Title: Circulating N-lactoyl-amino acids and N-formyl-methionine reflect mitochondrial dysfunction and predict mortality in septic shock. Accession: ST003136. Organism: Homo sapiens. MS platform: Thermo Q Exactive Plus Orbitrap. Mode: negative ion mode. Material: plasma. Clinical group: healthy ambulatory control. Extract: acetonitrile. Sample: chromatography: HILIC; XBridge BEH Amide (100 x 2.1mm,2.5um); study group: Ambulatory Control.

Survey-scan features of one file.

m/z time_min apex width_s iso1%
134.865 1.45 6.2e5 6 -
419.208 1.45 5.3e5 5 -
299.259 1.45 5.3e5 4 -
291.125 1.45 5.1e5 4 35
269.212 1.45 4.8e5 8 21
223.134 1.45 4.7e5 5 -
155.062 1.45 3.8e5 4 -
583.257 1.45 3.7e5 4 -
146.061 1.45 3.5e5 5 -
132.930 1.45 3.4e5 8 -
136.863 1.45 2.8e5 6 -
187.051 1.45 2.3e5 5 -
212.835 1.45 2.2e5 6 -
577.485 1.45 2.1e5 8 29
160.068 1.45 1.8e5 5 -
158.056 1.45 1.7e5 5 -
190.051 1.45 1.6e5 5 -
225.070 1.45 1.6e5 5 -
115.940 1.45 1.6e5 6 -
174.986 1.45 1.4e5 5 -
209.155 1.45 1.1e5 5 -
571.437 1.45 9.7e4 7 -
271.061 1.45 9.3e4 7 -
130.931 1.47 6.3e5 12 -
142.051 1.47 5.6e5 7 -
271.228 1.47 5.6e5 8 20
295.228 1.47 5.0e5 6 -
185.155 1.47 5.0e5 7 -
293.213 1.47 4.7e5 5 17
890.592 1.47 2.9e5 5 -
329.176 1.47 2.8e5 6 -
267.197 1.47 2.8e5 7 -
225.060 1.47 2.3e5 5 -
183.103 1.47 2.2e5 6 -
248.141 1.47 2.2e5 6 -
219.139 1.47 1.7e5 5 -
179.035 1.47 8.1e4 7 -
196.025 1.49 7.7e5 6 -
205.123 1.49 4.7e5 6 -
892.608 1.49 3.9e5 6 64
